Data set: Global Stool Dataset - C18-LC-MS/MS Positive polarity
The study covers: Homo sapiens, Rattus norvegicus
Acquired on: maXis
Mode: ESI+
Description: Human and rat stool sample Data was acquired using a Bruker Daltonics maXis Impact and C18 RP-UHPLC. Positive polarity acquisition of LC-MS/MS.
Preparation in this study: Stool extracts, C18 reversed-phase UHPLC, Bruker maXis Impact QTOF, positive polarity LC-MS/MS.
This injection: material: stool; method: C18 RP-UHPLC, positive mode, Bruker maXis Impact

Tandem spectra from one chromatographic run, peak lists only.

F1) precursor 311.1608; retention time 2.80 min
Mz: 110.071 y: 17 | Mz: 112.040 y: 15 | Mz: 120.082 y: 17 | Mz: 129.102 y: 17 | Mz: 131.090 y: 11 | Mz: 136.088 y: 12
Mz: 146.064 y: 9 | Mz: 147.087 y: 16 | Mz: 149.073 y: 13 | Mz: 150.056 y: 10 | Mz: 156.083 y: 12 | Mz: 163.084 y: 14
Mz: 165.053 y: 9 | Mz: 166.063 y: 14 | Mz: 181.102 y: 11 | Mz: 193.095 y: 39 | Mz: 209.128 y: 17 | Mz: 211.057 y: 16
Mz: 211.108 y: 44 | Mz: 211.147 y: 18 | Mz: 309.183 y: 19 | Mz: 311.161 y: 100

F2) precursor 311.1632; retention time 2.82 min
Mz: 110.071 y: 9 | Mz: 111.094 y: 6 | Mz: 112.042 y: 9 | Mz: 120.082 y: 12 | Mz: 129.103 y: 14 | Mz: 132.079 y: 9
Mz: 146.059 y: 6 | Mz: 152.078 y: 7 | Mz: 158.091 y: 7 | Mz: 175.088 y: 10 | Mz: 193.099 y: 28 | Mz: 209.129 y: 16
Mz: 210.137 y: 6 | Mz: 211.055 y: 11 | Mz: 211.108 y: 32 | Mz: 211.144 y: 10 | Mz: 212.108 y: 6 | Mz: 231.112 y: 6
Mz: 255.114 y: 6 | Mz: 293.153 y: 7 | Mz: 309.183 y: 28 | Mz: 311.162 y: 100

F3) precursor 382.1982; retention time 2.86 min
Mz: 110.073 y: 18 | Mz: 120.083 y: 28 | Mz: 123.045 y: 21 | Mz: 127.038 y: 15 | Mz: 129.102 y: 17 | Mz: 130.088 y: 12
Mz: 136.076 y: 30 | Mz: 150.060 y: 13 | Mz: 157.061 y: 12 | Mz: 159.090 y: 11 | Mz: 165.056 y: 14 | Mz: 173.129 y: 100
Mz: 182.084 y: 17 | Mz: 189.072 y: 12 | Mz: 201.123 y: 11 | Mz: 235.047 y: 12 | Mz: 238.137 y: 13 | Mz: 246.077 y: 12
Mz: 252.142 y: 11 | Mz: 308.150 y: 11 | Mz: 380.167 y: 12 | Mz: 382.202 y: 22

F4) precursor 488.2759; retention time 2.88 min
Mz: 102.056 y: 46 | Mz: 116.075 y: 41 | Mz: 120.080 y: 79 | Mz: 129.067 y: 46 | Mz: 129.104 y: 100 | Mz: 141.102 y: 59
Mz: 155.083 y: 48 | Mz: 156.081 y: 67 | Mz: 157.079 y: 38 | Mz: 167.081 y: 35 | Mz: 183.111 y: 35 | Mz: 200.137 y: 44
Mz: 226.120 y: 40 | Mz: 230.110 y: 34 | Mz: 234.128 y: 39 | Mz: 241.127 y: 51 | Mz: 243.145 y: 38 | Mz: 267.133 y: 37
Mz: 313.120 y: 35 | Mz: 329.153 y: 37 | Mz: 357.221 y: 36 | Mz: 486.171 y: 58

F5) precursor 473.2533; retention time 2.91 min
Mz: 101.073 y: 71 | Mz: 102.055 y: 73 | Mz: 110.071 y: 39 | Mz: 120.083 y: 46 | Mz: 129.067 y: 42 | Mz: 129.105 y: 55
Mz: 136.077 y: 42 | Mz: 147.113 y: 87 | Mz: 155.082 y: 96 | Mz: 156.081 y: 45 | Mz: 166.086 y: 39 | Mz: 173.094 y: 100
Mz: 183.079 y: 61 | Mz: 183.115 y: 42 | Mz: 201.089 y: 58 | Mz: 201.125 y: 58 | Mz: 226.122 y: 38 | Mz: 244.095 y: 48
Mz: 245.116 y: 43 | Mz: 251.148 y: 40 | Mz: 258.112 y: 78 | Mz: 260.195 y: 64

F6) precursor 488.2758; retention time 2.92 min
Mz: 101.074 y: 30 | Mz: 110.074 y: 52 | Mz: 120.082 y: 100 | Mz: 129.068 y: 42 | Mz: 129.102 y: 45 | Mz: 143.119 y: 34
Mz: 156.082 y: 96 | Mz: 171.113 y: 41 | Mz: 177.103 y: 78 | Mz: 197.129 y: 33 | Mz: 200.145 y: 46 | Mz: 205.096 y: 34
Mz: 209.098 y: 47 | Mz: 215.140 y: 40 | Mz: 226.152 y: 41 | Mz: 229.100 y: 44 | Mz: 229.124 y: 37 | Mz: 242.153 y: 34
Mz: 243.136 y: 33 | Mz: 244.131 y: 36 | Mz: 367.086 y: 34 | Mz: 429.121 y: 31

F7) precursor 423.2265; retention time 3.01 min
Mz: 107.049 y: 14 | Mz: 110.074 y: 21 | Mz: 115.087 y: 13 | Mz: 120.082 y: 27 | Mz: 129.105 y: 18 | Mz: 136.077 y: 100
Mz: 148.076 y: 19 | Mz: 158.093 y: 12 | Mz: 176.073 y: 13 | Mz: 181.063 y: 11 | Mz: 202.085 y: 46 | Mz: 203.093 y: 15
Mz: 219.112 y: 15 | Mz: 246.125 y: 65 | Mz: 247.110 y: 83 | Mz: 248.109 y: 15 | Mz: 264.138 y: 24 | Mz: 265.128 y: 21
Mz: 275.114 y: 11 | Mz: 290.136 y: 15 | Mz: 295.173 y: 13 | Mz: 421.214 y: 17

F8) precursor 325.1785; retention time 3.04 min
Mz: 110.073 y: 22 | Mz: 112.077 y: 10 | Mz: 120.080 y: 10 | Mz: 122.083 y: 10 | Mz: 126.056 y: 11 | Mz: 130.087 y: 21
Mz: 163.088 y: 68 | Mz: 166.087 y: 12 | Mz: 176.082 y: 16 | Mz: 181.099 y: 86 | Mz: 181.126 y: 11 | Mz: 182.100 y: 14
Mz: 190.086 y: 10 | Mz: 207.113 y: 18 | Mz: 210.122 y: 10 | Mz: 221.104 y: 23 | Mz: 225.124 y: 53 | Mz: 226.125 y: 15
Mz: 249.099 y: 16 | Mz: 267.117 y: 17 | Mz: 307.165 y: 15 | Mz: 325.178 y: 100

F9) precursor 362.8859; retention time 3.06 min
Mz: 108.045 y: 19 | Mz: 110.073 y: 27 | Mz: 120.082 y: 42 | Mz: 123.045 y: 47 | Mz: 129.104 y: 38 | Mz: 134.058 y: 19
Mz: 136.076 y: 86 | Mz: 144.083 y: 19 | Mz: 157.136 y: 27 | Mz: 163.038 y: 100 | Mz: 164.045 y: 19 | Mz: 173.130 y: 67
Mz: 199.178 y: 16 | Mz: 200.104 y: 34 | Mz: 207.113 y: 24 | Mz: 226.120 y: 19 | Mz: 228.100 y: 22 | Mz: 252.104 y: 16
Mz: 269.128 y: 18 | Mz: 296.171 y: 21 | Mz: 310.174 y: 27 | Mz: 361.185 y: 26

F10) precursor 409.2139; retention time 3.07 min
Mz: 102.057 y: 19 | Mz: 107.050 y: 20 | Mz: 110.074 y: 32 | Mz: 116.073 y: 17 | Mz: 120.081 y: 50 | Mz: 129.102 y: 100
Mz: 130.088 y: 18 | Mz: 136.078 y: 60 | Mz: 176.071 y: 18 | Mz: 186.127 y: 37 | Mz: 187.147 y: 17 | Mz: 207.079 y: 17
Mz: 213.093 y: 20 | Mz: 215.145 y: 28 | Mz: 227.117 y: 20 | Mz: 240.131 y: 17 | Mz: 244.136 y: 17 | Mz: 261.165 y: 21
Mz: 264.131 y: 18 | Mz: 293.152 y: 19 | Mz: 328.153 y: 24 | Mz: 407.221 y: 25

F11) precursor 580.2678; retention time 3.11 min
Mz: 120.082 y: 100 | Mz: 121.088 y: 7 | Mz: 136.076 y: 6 | Mz: 141.066 y: 7 | Mz: 148.062 y: 10 | Mz: 159.075 y: 17
Mz: 166.055 y: 5 | Mz: 187.072 y: 12 | Mz: 187.104 y: 8 | Mz: 199.110 y: 8 | Mz: 202.087 y: 6 | Mz: 219.150 y: 14
Mz: 231.101 y: 7 | Mz: 235.107 y: 7 | Mz: 247.133 y: 16 | Mz: 263.103 y: 6 | Mz: 288.129 y: 9 | Mz: 303.139 y: 7
Mz: 306.142 y: 9 | Mz: 334.141 y: 27 | Mz: 335.145 y: 10 | Mz: 405.208 y: 6

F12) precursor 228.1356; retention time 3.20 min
Mz: 127.055 y: 4 | Mz: 130.065 y: 2 | Mz: 143.072 y: 2 | Mz: 145.066 y: 3 | Mz: 153.057 y: 3 | Mz: 154.066 y: 47
Mz: 155.068 y: 8 | Mz: 158.098 y: 4 | Mz: 179.062 y: 3 | Mz: 180.068 y: 3 | Mz: 181.077 y: 100 | Mz: 182.081 y: 21
Mz: 183.087 y: 3 | Mz: 199.088 y: 50 | Mz: 200.090 y: 9 | Mz: 209.073 y: 4

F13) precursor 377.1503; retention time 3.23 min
Mz: 101.071 y: 3 | Mz: 110.070 y: 4 | Mz: 120.081 y: 4 | Mz: 129.103 y: 4 | Mz: 145.075 y: 2 | Mz: 159.093 y: 3
Mz: 160.102 y: 2 | Mz: 166.088 y: 3 | Mz: 172.087 y: 22 | Mz: 198.068 y: 10 | Mz: 200.084 y: 6 | Mz: 201.092 y: 3
Mz: 216.078 y: 11 | Mz: 217.083 y: 4 | Mz: 233.167 y: 3 | Mz: 243.089 y: 100 | Mz: 244.094 y: 12 | Mz: 249.122 y: 2
Mz: 277.127 y: 3 | Mz: 359.140 y: 8 | Mz: 375.205 y: 2 | Mz: 377.149 y: 32

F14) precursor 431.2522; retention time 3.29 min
Mz: 110.072 y: 39 | Mz: 120.082 y: 75 | Mz: 129.103 y: 98 | Mz: 136.078 y: 44 | Mz: 143.120 y: 69 | Mz: 157.085 y: 39
Mz: 157.135 y: 100 | Mz: 159.079 y: 39 | Mz: 159.096 y: 40 | Mz: 173.129 y: 72 | Mz: 176.104 y: 37 | Mz: 183.114 y: 52
Mz: 185.131 y: 47 | Mz: 185.166 y: 58 | Mz: 201.124 y: 55 | Mz: 229.119 y: 69 | Mz: 229.153 y: 63 | Mz: 243.137 y: 49
Mz: 247.107 y: 37 | Mz: 272.175 y: 39 | Mz: 288.131 y: 38 | Mz: 429.176 y: 41

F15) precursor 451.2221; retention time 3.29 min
Mz: 103.054 y: 4 | Mz: 110.072 y: 5 | Mz: 120.082 y: 100 | Mz: 121.085 y: 11 | Mz: 129.103 y: 4 | Mz: 136.076 y: 6
Mz: 141.066 y: 16 | Mz: 159.077 y: 7 | Mz: 160.078 y: 5 | Mz: 168.082 y: 4 | Mz: 171.081 y: 4 | Mz: 175.087 y: 4
Mz: 187.074 y: 16 | Mz: 213.084 y: 5 | Mz: 215.144 y: 5 | Mz: 218.086 y: 4 | Mz: 219.150 y: 4 | Mz: 235.108 y: 17
Mz: 265.156 y: 18 | Mz: 271.110 y: 4 | Mz: 299.142 y: 4 | Mz: 449.204 y: 15

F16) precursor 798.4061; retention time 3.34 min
Mz: 187.107 y: 44 | Mz: 197.124 y: 19 | Mz: 209.095 y: 16 | Mz: 215.139 y: 22 | Mz: 230.114 y: 32 | Mz: 297.156 y: 18
Mz: 315.169 y: 17 | Mz: 355.200 y: 95 | Mz: 383.197 y: 75 | Mz: 384.196 y: 25 | Mz: 399.195 y: 17 | Mz: 416.211 y: 16
Mz: 438.233 y: 17 | Mz: 448.089 y: 15 | Mz: 466.238 y: 100 | Mz: 467.234 y: 23 | Mz: 484.250 y: 82 | Mz: 485.245 y: 18
Mz: 499.242 y: 15 | Mz: 594.290 y: 16 | Mz: 595.295 y: 23 | Mz: 612.300 y: 18

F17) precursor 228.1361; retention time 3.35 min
Mz: 127.056 y: 3 | Mz: 153.058 y: 6 | Mz: 154.066 y: 48 | Mz: 155.067 y: 12 | Mz: 179.059 y: 3 | Mz: 180.070 y: 3
Mz: 181.077 y: 100 | Mz: 182.080 y: 20 | Mz: 199.088 y: 56 | Mz: 200.091 y: 8 | Mz: 209.071 y: 3

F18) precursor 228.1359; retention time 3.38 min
Mz: 127.054 y: 4 | Mz: 128.051 y: 3 | Mz: 130.066 y: 3 | Mz: 153.059 y: 4 | Mz: 154.066 y: 48 | Mz: 155.067 y: 9
Mz: 170.066 y: 3 | Mz: 179.062 y: 3 | Mz: 180.069 y: 7 | Mz: 181.077 y: 100 | Mz: 182.081 y: 13 | Mz: 199.089 y: 48
Mz: 200.092 y: 7 | Mz: 209.071 y: 4

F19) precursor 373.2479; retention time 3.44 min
Mz: 101.074 y: 16 | Mz: 110.074 y: 18 | Mz: 113.073 y: 12 | Mz: 120.082 y: 18 | Mz: 129.067 y: 18 | Mz: 132.101 y: 15
Mz: 141.067 y: 17 | Mz: 152.105 y: 23 | Mz: 156.083 y: 13 | Mz: 169.135 y: 14 | Mz: 170.121 y: 13 | Mz: 173.100 y: 13
Mz: 187.086 y: 14 | Mz: 196.146 y: 91 | Mz: 197.130 y: 100 | Mz: 214.157 y: 28 | Mz: 215.141 y: 42 | Mz: 224.141 y: 13
Mz: 356.215 y: 14 | Mz: 357.154 y: 14 | Mz: 371.131 y: 13 | Mz: 371.172 y: 12

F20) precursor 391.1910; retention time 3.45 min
Mz: 120.082 y: 7 | Mz: 129.104 y: 20 | Mz: 132.082 y: 4 | Mz: 136.077 y: 40 | Mz: 159.093 y: 4 | Mz: 162.061 y: 3
Mz: 167.082 y: 3 | Mz: 173.071 y: 7 | Mz: 183.117 y: 4 | Mz: 188.072 y: 7 | Mz: 200.096 y: 3 | Mz: 201.122 y: 4
Mz: 226.154 y: 4 | Mz: 227.113 y: 3 | Mz: 235.146 y: 3 | Mz: 245.130 y: 7 | Mz: 249.156 y: 3 | Mz: 273.127 y: 46
Mz: 274.129 y: 15 | Mz: 275.134 y: 5 | Mz: 291.138 y: 15 | Mz: 391.191 y: 100

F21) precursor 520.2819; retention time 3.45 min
Mz: 110.073 y: 8 | Mz: 120.083 y: 31 | Mz: 129.104 y: 9 | Mz: 136.075 y: 11 | Mz: 143.118 y: 25 | Mz: 165.059 y: 6
Mz: 169.094 y: 6 | Mz: 171.115 y: 19 | Mz: 174.097 y: 6 | Mz: 187.114 y: 9 | Mz: 201.123 y: 8 | Mz: 203.104 y: 100
Mz: 204.108 y: 8 | Mz: 217.134 y: 7 | Mz: 245.131 y: 11 | Mz: 273.157 y: 6 | Mz: 279.134 y: 23 | Mz: 280.139 y: 9
Mz: 350.175 y: 16 | Mz: 351.179 y: 8 | Mz: 354.110 y: 7 | Mz: 517.236 y: 8

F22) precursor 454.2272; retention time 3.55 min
Mz: 96.042 y: 43 | Mz: 102.054 y: 48 | Mz: 120.080 y: 62 | Mz: 129.100 y: 100 | Mz: 136.075 y: 54 | Mz: 141.068 y: 33
Mz: 151.082 y: 33 | Mz: 156.075 y: 44 | Mz: 159.075 y: 91 | Mz: 159.092 y: 40 | Mz: 170.062 y: 55 | Mz: 187.073 y: 42
Mz: 197.126 y: 50 | Mz: 201.053 y: 34 | Mz: 228.134 y: 54 | Mz: 276.171 y: 41 | Mz: 288.200 y: 40 | Mz: 296.148 y: 36
Mz: 303.095 y: 35 | Mz: 331.227 y: 51 | Mz: 437.207 y: 33 | Mz: 452.240 y: 35

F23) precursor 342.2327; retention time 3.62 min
Mz: 113.065 y: 13 | Mz: 120.076 y: 19 | Mz: 136.072 y: 18 | Mz: 144.079 y: 12 | Mz: 146.059 y: 19 | Mz: 152.102 y: 12
Mz: 157.067 y: 12 | Mz: 182.138 y: 13 | Mz: 183.144 y: 23 | Mz: 185.106 y: 13 | Mz: 199.179 y: 28 | Mz: 201.116 y: 13
Mz: 212.091 y: 14 | Mz: 219.061 y: 13 | Mz: 224.130 y: 15 | Mz: 229.149 y: 100 | Mz: 230.148 y: 12 | Mz: 231.166 y: 16
Mz: 265.080 y: 14 | Mz: 298.142 y: 13 | Mz: 323.136 y: 14 | Mz: 340.147 y: 15

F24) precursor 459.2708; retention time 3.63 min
Mz: 110.069 y: 27 | Mz: 114.054 y: 23 | Mz: 129.100 y: 23 | Mz: 134.059 y: 20 | Mz: 136.072 y: 71 | Mz: 143.117 y: 19
Mz: 155.118 y: 25 | Mz: 159.089 y: 24 | Mz: 180.098 y: 30 | Mz: 195.064 y: 27 | Mz: 201.083 y: 22 | Mz: 201.121 y: 38
Mz: 215.133 y: 62 | Mz: 224.136 y: 26 | Mz: 226.118 y: 21 | Mz: 229.112 y: 100 | Mz: 259.055 y: 20 | Mz: 261.123 y: 21
Mz: 280.115 y: 23 | Mz: 328.160 y: 20 | Mz: 441.243 y: 20 | Mz: 457.188 y: 26

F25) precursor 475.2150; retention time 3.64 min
Mz: 110.068 y: 21 | Mz: 119.048 y: 12 | Mz: 120.079 y: 12 | Mz: 129.064 y: 12 | Mz: 133.083 y: 15 | Mz: 136.074 y: 100
Mz: 145.065 y: 12 | Mz: 156.010 y: 13 | Mz: 156.071 y: 26 | Mz: 170.053 y: 13 | Mz: 179.076 y: 12 | Mz: 185.083 y: 12
Mz: 193.096 y: 17 | Mz: 215.131 y: 11 | Mz: 235.115 y: 18 | Mz: 247.108 y: 13 | Mz: 253.123 y: 23 | Mz: 264.123 y: 11
Mz: 265.118 y: 17 | Mz: 339.136 y: 11 | Mz: 458.177 y: 13 | Mz: 472.228 y: 13

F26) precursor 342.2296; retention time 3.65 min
Mz: 120.077 y: 14 | Mz: 129.101 y: 15 | Mz: 136.072 y: 14 | Mz: 137.076 y: 17 | Mz: 144.076 y: 14 | Mz: 148.071 y: 9
Mz: 160.074 y: 11 | Mz: 163.078 y: 11 | Mz: 183.145 y: 19 | Mz: 185.159 y: 11 | Mz: 189.059 y: 13 | Mz: 196.091 y: 19
Mz: 197.093 y: 28 | Mz: 198.079 y: 15 | Mz: 199.180 y: 14 | Mz: 211.133 y: 14 | Mz: 213.148 y: 11 | Mz: 225.099 y: 10
Mz: 229.149 y: 100 | Mz: 244.096 y: 10 | Mz: 283.114 y: 10 | Mz: 340.147 y: 10

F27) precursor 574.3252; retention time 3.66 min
Mz: 108.043 y: 26 | Mz: 110.067 y: 14 | Mz: 129.100 y: 30 | Mz: 136.070 y: 20 | Mz: 156.008 y: 100 | Mz: 157.009 y: 14
Mz: 158.005 y: 16 | Mz: 183.106 y: 12 | Mz: 185.158 y: 16 | Mz: 201.118 y: 20 | Mz: 213.153 y: 22 | Mz: 215.133 y: 51
Mz: 216.135 y: 17 | Mz: 229.115 y: 14 | Mz: 243.127 y: 41 | Mz: 285.013 y: 47 | Mz: 286.018 y: 15 | Mz: 287.012 y: 71
Mz: 288.010 y: 13 | Mz: 342.193 y: 27 | Mz: 385.216 y: 12 | Mz: 571.227 y: 12

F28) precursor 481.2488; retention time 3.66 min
Mz: 110.068 y: 76 | Mz: 120.077 y: 39 | Mz: 123.055 y: 16 | Mz: 129.099 y: 22 | Mz: 136.073 y: 24 | Mz: 150.048 y: 33
Mz: 152.109 y: 18 | Mz: 153.054 y: 19 | Mz: 172.097 y: 18 | Mz: 183.108 y: 18 | Mz: 185.159 y: 18 | Mz: 193.085 y: 19
Mz: 200.133 y: 16 | Mz: 206.085 y: 16 | Mz: 226.149 y: 20 | Mz: 245.082 y: 16 | Mz: 248.080 y: 22 | Mz: 261.067 y: 16
Mz: 278.137 y: 19 | Mz: 304.120 y: 16 | Mz: 479.213 y: 19 | Mz: 481.250 y: 100

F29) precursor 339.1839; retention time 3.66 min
Mz: 108.079 y: 8 | Mz: 120.077 y: 5 | Mz: 121.074 y: 4 | Mz: 126.088 y: 6 | Mz: 135.088 y: 3 | Mz: 136.072 y: 19
Mz: 137.056 y: 4 | Mz: 137.075 y: 5 | Mz: 138.089 y: 3 | Mz: 151.073 y: 8 | Mz: 154.086 y: 3 | Mz: 163.082 y: 18
Mz: 164.068 y: 5 | Mz: 166.118 y: 4 | Mz: 181.092 y: 28 | Mz: 182.076 y: 6 | Mz: 182.095 y: 5 | Mz: 196.092 y: 100
Mz: 197.076 y: 26 | Mz: 198.091 y: 4 | Mz: 229.145 y: 7 | Mz: 280.082 y: 4

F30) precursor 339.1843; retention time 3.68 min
Mz: 120.077 y: 12 | Mz: 126.087 y: 9 | Mz: 135.087 y: 8 | Mz: 136.072 y: 23 | Mz: 137.056 y: 9 | Mz: 137.078 y: 7
Mz: 146.056 y: 6 | Mz: 150.087 y: 9 | Mz: 151.071 y: 14 | Mz: 163.083 y: 50 | Mz: 164.067 y: 13 | Mz: 167.070 y: 7
Mz: 181.092 y: 86 | Mz: 182.091 y: 9 | Mz: 183.144 y: 7 | Mz: 194.114 y: 9 | Mz: 196.091 y: 100 | Mz: 197.077 y: 35
Mz: 198.076 y: 7 | Mz: 229.148 y: 12 | Mz: 267.101 y: 6 | Mz: 320.129 y: 7
